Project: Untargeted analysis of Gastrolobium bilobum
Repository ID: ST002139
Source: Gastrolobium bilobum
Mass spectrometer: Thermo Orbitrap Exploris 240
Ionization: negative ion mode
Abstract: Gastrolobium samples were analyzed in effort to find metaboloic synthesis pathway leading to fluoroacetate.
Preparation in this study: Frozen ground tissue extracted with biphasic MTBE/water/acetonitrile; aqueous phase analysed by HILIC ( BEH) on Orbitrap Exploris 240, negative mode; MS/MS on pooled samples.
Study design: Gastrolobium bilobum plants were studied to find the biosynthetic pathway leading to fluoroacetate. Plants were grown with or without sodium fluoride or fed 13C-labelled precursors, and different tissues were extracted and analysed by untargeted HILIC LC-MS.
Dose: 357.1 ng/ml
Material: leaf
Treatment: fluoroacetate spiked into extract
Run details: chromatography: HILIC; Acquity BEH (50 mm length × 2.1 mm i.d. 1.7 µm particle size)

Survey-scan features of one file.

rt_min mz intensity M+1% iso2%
1.45 478.157 1.2e5 - -
1.45 145.051 5.0e4 - -
1.45 100.904 4.5e4 - -
1.46 171.066 2.8e5 - -
1.46 117.019 1.3e5 - -
1.46 432.151 1.0e5 - -
1.46 403.115 8.2e4 - -
1.46 345.096 4.3e5 15 31
1.46 687.161 3.9e5 28 -
1.46 69.241 2.1e5 - -
1.46 147.066 1.8e5 - -
1.46 423.112 1.7e5 18 -
1.46 659.138 5.7e5 - -
1.46 355.125 3.4e5 - -
1.46 496.151 6.2e4 - -
1.46 76.240 4.7e4 - -
1.46 691.149 5.9e4 - -
1.46 168.981 5.3e4 - -
1.46 175.942 4.8e4 - -
1.47 216.088 4.4e4 - -
1.47 342.104 2.0e5 - -
1.47 315.085 8.7e4 - -
1.47 723.086 5.4e4 - -
1.47 273.025 5.5e4 - -
1.47 316.739 5.3e4 - -
1.47 325.114 8.9e4 - -
1.48 669.167 3.4e5 28 -
1.48 191.020 2.4e5 - -
1.48 660.142 1.9e5 - -
1.48 175.061 1.7e5 - -
1.48 343.140 1.0e5 - -
1.48 69.241 2.7e5 - -
1.48 661.136 2.1e5 33 -
1.48 355.104 1.7e5 - -
1.48 737.154 6.9e4 - -
1.48 502.214 6.1e4 - -
1.48 173.046 4.8e4 - -
1.48 701.173 9.0e4 - -
1.48 190.036 6.1e4 - -
1.48 142.897 4.8e4 - -
1.49 269.031 3.5e5 - -
1.49 371.102 1.8e5 - -
1.49 187.098 7.1e4 - -
1.49 388.092 3.0e5 17 -
1.49 165.023 1.9e5 - -
1.49 251.021 1.7e5 - -
1.49 215.039 1.3e5 - -
1.49 361.073 1.0e5 - -
1.49 197.029 8.4e4 - -
1.49 222.935 4.6e5 - -
1.49 212.979 1.5e5 - -
1.49 205.932 1.0e5 - -
1.49 178.945 7.9e4 - -
1.49 176.930 6.8e4 - -
1.49 175.025 1.4e5 - -
1.49 237.939 1.4e5 - -
1.49 263.938 1.3e5 - -
1.49 207.919 1.2e5 - -
1.49 68.996 1.1e5 - -
1.49 314.109 8.3e4 - -
1.49 123.010 6.5e4 - -
1.49 392.120 4.9e4 - -
1.50 261.000 3.8e5 - -
1.50 204.088 1.9e5 - -
1.50 290.922 1.2e5 - -
1.50 297.119 9.6e4 - -
1.50 176.901 8.2e4 - -
1.50 267.083 6.1e4 - -
1.50 418.847 6.1e4 - -
1.50 338.860 5.0e4 - -
1.50 242.990 4.8e4 - -
1.50 224.935 4.7e4 - -
1.50 144.992 1.4e5 - -
1.50 123.902 9.2e4 - -
1.50 199.887 6.5e4 - -
1.50 423.142 6.2e4 - -
1.50 353.109 5.1e4 - -
1.50 100.905 4.7e4 - -
1.50 450.162 1.8e5 - -
1.50 98.907 1.3e5 - -
1.50 212.906 1.2e5 - -
1.50 174.903 1.1e5 - -
1.50 373.115 5.1e4 - -
1.50 174.988 7.5e4 - -
1.51 436.110 5.2e4 - -
1.51 390.108 5.3e4 - -
1.51 287.008 5.4e4 - -
1.51 372.115 4.7e4 - -
1.51 235.082 1.7e5 - -
1.51 227.056 8.5e4 - -
1.51 210.884 4.7e4 - -
1.51 293.176 4.6e4 - -
1.52 94.981 2.2e5 - -
1.52 376.088 1.7e5 - -
1.52 166.051 5.4e5 7 -
1.52 656.147 2.7e5 32 -
1.52 629.128 2.2e5 30 42
1.52 449.203 5.7e4 - -
1.52 283.986 4.7e4 - -
1.52 370.099 7.9e4 - -
